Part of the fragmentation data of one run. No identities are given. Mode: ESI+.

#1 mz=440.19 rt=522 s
m/z 326.15 (I=7)
m/z 324.16 (I=7)
m/z 228.91 (I=12)
m/z 211.93 (I=12)
m/z 210.93 (I=97)
m/z 184.02 (I=4)
m/z 183.02 (I=49)
m/z 116.34 (I=29)
m/z 98.48 (I=7)
m/z 86.62 (I=54)
m/z 71.72 (I=4)
m/z 70.73 (I=100)

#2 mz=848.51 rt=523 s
m/z 848.50 (I=40)
m/z 748.45 (I=4)
m/z 613.09 (I=14)
m/z 598.78 (I=10)
m/z 597.76 (I=40)
m/z 365.40 (I=10)
m/z 337.23 (I=5)
m/z 229.86 (I=12)
m/z 216.90 (I=10)
m/z 183.02 (I=15)
m/z 155.09 (I=62)
m/z 127.28 (I=33)
m/z 120.32 (I=12)
m/z 70.73 (I=100)

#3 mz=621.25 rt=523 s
m/z 621.25 (I=7)
m/z 399.67 (I=9)
m/z 317.09 (I=12)
m/z 316.08 (I=61)
m/z 301.99 (I=7)
m/z 216.90 (I=11)
m/z 210.93 (I=36)
m/z 184.02 (I=7)
m/z 183.02 (I=31)
m/z 155.09 (I=41)
m/z 127.28 (I=39)
m/z 120.32 (I=18)
m/z 86.62 (I=11)
m/z 70.73 (I=100)

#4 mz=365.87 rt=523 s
m/z 243.91 (I=15)
m/z 216.90 (I=7)
m/z 167.02 (I=28)
m/z 147.17 (I=10)
m/z 130.25 (I=4)
m/z 129.28 (I=6)
m/z 120.32 (I=7)
m/z 104.42 (I=7)
m/z 84.62 (I=11)
m/z 84.58 (I=9)
m/z 71.72 (I=5)
m/z 70.73 (I=100)
m/z 61.75 (I=9)
m/z 56.83 (I=8)

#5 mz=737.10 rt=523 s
m/z 737.10 (I=61)
m/z 340.15 (I=9)
m/z 244.91 (I=10)
m/z 243.91 (I=100)
m/z 225.91 (I=13)
m/z 216.90 (I=15)
m/z 167.02 (I=22)
m/z 147.17 (I=8)
m/z 130.25 (I=6)
m/z 129.28 (I=7)
m/z 84.62 (I=8)
m/z 70.73 (I=87)

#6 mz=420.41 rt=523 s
m/z 244.87 (I=4)
m/z 229.86 (I=13)
m/z 216.90 (I=5)
m/z 212.87 (I=5)
m/z 183.02 (I=9)
m/z 155.09 (I=12)
m/z 120.32 (I=5)
m/z 70.73 (I=100)

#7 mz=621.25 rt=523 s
m/z 621.25 (I=7)
m/z 399.68 (I=6)
m/z 317.09 (I=8)
m/z 316.08 (I=48)
m/z 301.99 (I=9)
m/z 216.90 (I=10)
m/z 211.93 (I=4)
m/z 210.93 (I=36)
m/z 183.02 (I=28)
m/z 155.09 (I=35)
m/z 127.28 (I=32)
m/z 120.32 (I=16)
m/z 86.62 (I=16)
m/z 70.73 (I=100)

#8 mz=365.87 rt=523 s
m/z 243.91 (I=19)
m/z 216.90 (I=11)
m/z 167.02 (I=42)
m/z 147.17 (I=17)
m/z 130.25 (I=9)
m/z 129.28 (I=8)
m/z 120.32 (I=8)
m/z 104.42 (I=7)
m/z 84.62 (I=17)
m/z 84.58 (I=10)
m/z 71.72 (I=5)
m/z 70.73 (I=100)
m/z 61.75 (I=10)
m/z 56.83 (I=12)

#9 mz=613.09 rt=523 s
m/z 244.87 (I=9)
m/z 228.91 (I=16)
m/z 216.91 (I=5)
m/z 214.91 (I=4)
m/z 183.02 (I=7)
m/z 155.09 (I=8)
m/z 127.28 (I=11)
m/z 121.32 (I=4)
m/z 120.32 (I=16)
m/z 86.62 (I=14)
m/z 84.58 (I=6)
m/z 72.72 (I=7)
m/z 70.73 (I=100)

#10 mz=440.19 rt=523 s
m/z 326.15 (I=10)
m/z 324.16 (I=12)
m/z 228.91 (I=20)
m/z 211.93 (I=16)
m/z 210.93 (I=100)
m/z 184.02 (I=5)
m/z 183.02 (I=52)
m/z 116.34 (I=23)
m/z 86.62 (I=50)
m/z 70.73 (I=63)

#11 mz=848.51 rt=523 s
m/z 848.50 (I=50)
m/z 613.09 (I=9)
m/z 598.78 (I=11)
m/z 597.76 (I=38)
m/z 365.40 (I=13)
m/z 337.22 (I=7)
m/z 244.87 (I=7)
m/z 229.86 (I=15)
m/z 216.90 (I=13)
m/z 183.02 (I=19)
m/z 155.09 (I=61)
m/z 127.28 (I=34)
m/z 120.32 (I=16)
m/z 70.73 (I=100)

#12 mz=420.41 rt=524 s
m/z 251.88 (I=4)
m/z 229.86 (I=13)
m/z 216.90 (I=6)
m/z 183.02 (I=6)
m/z 155.09 (I=13)
m/z 127.28 (I=4)
m/z 120.32 (I=7)
m/z 71.72 (I=4)
m/z 70.73 (I=100)

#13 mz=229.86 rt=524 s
m/z 180.98 (I=17)
m/z 180.96 (I=8)
m/z 179.35 (I=5)
m/z 146.98 (I=22)
m/z 123.30 (I=15)
m/z 110.34 (I=10)
m/z 102.73 (I=5)
m/z 84.58 (I=20)
m/z 70.73 (I=100)
m/z 47.56 (I=4)

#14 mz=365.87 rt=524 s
m/z 243.91 (I=10)
m/z 216.90 (I=6)
m/z 167.02 (I=26)
m/z 147.17 (I=10)
m/z 130.25 (I=6)
m/z 129.28 (I=5)
m/z 120.32 (I=8)
m/z 104.42 (I=4)
m/z 84.62 (I=13)
m/z 84.58 (I=13)
m/z 71.72 (I=4)
m/z 70.73 (I=100)
m/z 61.75 (I=10)
m/z 56.83 (I=10)

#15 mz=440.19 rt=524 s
m/z 440.19 (I=4)
m/z 326.15 (I=15)
m/z 324.16 (I=18)
m/z 228.91 (I=28)
m/z 211.93 (I=15)
m/z 210.93 (I=100)
m/z 184.02 (I=5)
m/z 183.02 (I=55)
m/z 116.34 (I=24)
m/z 98.48 (I=5)
m/z 86.62 (I=47)
m/z 70.73 (I=61)

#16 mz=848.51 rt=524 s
m/z 848.51 (I=38)
m/z 613.09 (I=11)
m/z 598.78 (I=12)
m/z 597.76 (I=40)
m/z 365.40 (I=11)
m/z 337.22 (I=6)
m/z 244.87 (I=6)
m/z 229.86 (I=12)
m/z 216.90 (I=15)
m/z 183.02 (I=18)
m/z 155.09 (I=74)
m/z 127.28 (I=37)
m/z 120.32 (I=17)
m/z 70.73 (I=100)

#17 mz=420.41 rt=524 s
m/z 229.86 (I=16)
m/z 216.90 (I=5)
m/z 212.87 (I=4)
m/z 183.02 (I=7)
m/z 155.09 (I=12)
m/z 120.32 (I=5)
m/z 70.73 (I=100)

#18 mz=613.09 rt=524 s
m/z 376.49 (I=7)
m/z 365.40 (I=9)
m/z 337.22 (I=13)
m/z 244.87 (I=16)
m/z 228.91 (I=12)
m/z 216.90 (I=12)
m/z 214.91 (I=9)
m/z 183.02 (I=8)
m/z 155.09 (I=17)
m/z 127.27 (I=13)
m/z 120.32 (I=9)
m/z 86.62 (I=12)
m/z 72.73 (I=7)
m/z 70.73 (I=100)

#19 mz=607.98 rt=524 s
m/z 559.01 (I=24)
m/z 557.98 (I=63)
m/z 340.18 (I=16)
m/z 247.86 (I=47)
m/z 225.87 (I=37)
m/z 197.94 (I=15)
m/z 183.02 (I=17)
m/z 173.04 (I=21)
m/z 147.13 (I=55)
m/z 130.22 (I=41)
m/z 115.37 (I=21)
m/z 86.62 (I=42)
m/z 84.58 (I=15)
m/z 70.73 (I=100)

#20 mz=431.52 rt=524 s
m/z 229.86 (I=5)
m/z 216.90 (I=13)
m/z 120.32 (I=12)
m/z 86.62 (I=4)
m/z 71.72 (I=9)
m/z 70.73 (I=100)

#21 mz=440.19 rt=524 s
m/z 326.15 (I=11)
m/z 324.16 (I=16)
m/z 228.91 (I=29)
m/z 211.93 (I=13)
m/z 210.93 (I=100)
m/z 184.02 (I=5)
m/z 183.02 (I=54)
m/z 116.34 (I=23)
m/z 98.48 (I=5)
m/z 86.62 (I=49)
m/z 70.73 (I=65)

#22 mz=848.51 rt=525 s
m/z 848.50 (I=43)
m/z 613.09 (I=11)
m/z 598.78 (I=11)
m/z 597.76 (I=44)
m/z 365.40 (I=12)
m/z 337.22 (I=9)
m/z 244.87 (I=6)
m/z 229.86 (I=14)
m/z 216.90 (I=11)
m/z 183.02 (I=15)
m/z 155.09 (I=61)
m/z 127.28 (I=35)
m/z 120.32 (I=16)
m/z 70.73 (I=100)

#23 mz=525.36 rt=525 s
m/z 525.36 (I=10)
m/z 408.75 (I=8)
m/z 360.34 (I=11)
m/z 262.89 (I=16)
m/z 260.87 (I=42)
m/z 244.87 (I=26)
m/z 232.88 (I=31)
m/z 216.90 (I=17)
m/z 136.20 (I=60)
m/z 120.32 (I=61)
m/z 119.30 (I=7)
m/z 116.34 (I=30)
m/z 91.53 (I=12)
m/z 70.73 (I=100)

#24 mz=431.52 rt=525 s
m/z 229.86 (I=6)
m/z 216.90 (I=13)
m/z 155.09 (I=6)
m/z 120.32 (I=13)
m/z 71.72 (I=8)
m/z 70.73 (I=100)

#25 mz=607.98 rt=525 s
m/z 559.01 (I=22)
m/z 557.98 (I=86)
m/z 454.32 (I=19)
m/z 340.18 (I=24)
m/z 247.87 (I=29)
m/z 225.87 (I=31)
m/z 173.04 (I=19)
m/z 147.13 (I=54)
m/z 130.22 (I=45)
m/z 115.37 (I=21)
m/z 86.62 (I=37)
m/z 84.58 (I=26)
m/z 74.69 (I=18)
m/z 70.73 (I=100)

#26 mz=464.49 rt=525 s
m/z 462.45 (I=31)
m/z 365.41 (I=6)
m/z 339.21 (I=8)
m/z 225.87 (I=15)
m/z 197.94 (I=10)
m/z 129.28 (I=44)
m/z 118.34 (I=22)
m/z 115.37 (I=8)
m/z 102.44 (I=18)
m/z 86.62 (I=100)
m/z 84.62 (I=44)
m/z 84.58 (I=25)
m/z 72.73 (I=38)
m/z 70.73 (I=75)

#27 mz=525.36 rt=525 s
m/z 525.36 (I=15)
m/z 408.75 (I=12)
m/z 360.34 (I=10)
m/z 262.89 (I=27)
m/z 261.88 (I=9)
m/z 260.87 (I=71)
m/z 244.87 (I=48)
m/z 232.88 (I=54)
m/z 216.90 (I=28)
m/z 136.20 (I=58)
m/z 120.32 (I=90)
m/z 116.34 (I=39)
m/z 91.53 (I=9)
m/z 70.73 (I=100)

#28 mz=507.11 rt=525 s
m/z 248.90 (I=11)
m/z 229.91 (I=11)
m/z 228.91 (I=100)
m/z 136.20 (I=27)
m/z 119.30 (I=5)
m/z 86.62 (I=15)
m/z 70.73 (I=64)

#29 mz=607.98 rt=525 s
m/z 559.00 (I=17)
m/z 557.98 (I=68)
m/z 496.93 (I=16)
m/z 454.32 (I=18)
m/z 247.87 (I=41)
m/z 225.87 (I=27)
m/z 173.04 (I=19)
m/z 147.13 (I=50)
m/z 130.22 (I=40)
m/z 115.37 (I=22)
m/z 86.62 (I=46)
m/z 84.58 (I=25)
m/z 74.69 (I=17)
m/z 70.73 (I=100)

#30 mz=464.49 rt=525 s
m/z 462.45 (I=25)
m/z 230.92 (I=11)
m/z 225.87 (I=18)
m/z 129.28 (I=22)
m/z 118.34 (I=17)
m/z 115.37 (I=10)
m/z 102.44 (I=16)
m/z 87.61 (I=9)
m/z 86.62 (I=100)
m/z 84.62 (I=41)
m/z 84.58 (I=20)
m/z 72.73 (I=43)
m/z 70.73 (I=68)
m/z 69.74 (I=10)

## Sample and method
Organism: Pseudomonas aeruginosa
Acquired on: timsTOF Pro
Sample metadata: time: grown to OD600 about 2; extract: methanol; medium: LB medium; method: reversed-phase C18 LC-MS, ESI positive, timsTOF Pro; material: bacterial cell pellet; strain: isolate MHH16050
Title: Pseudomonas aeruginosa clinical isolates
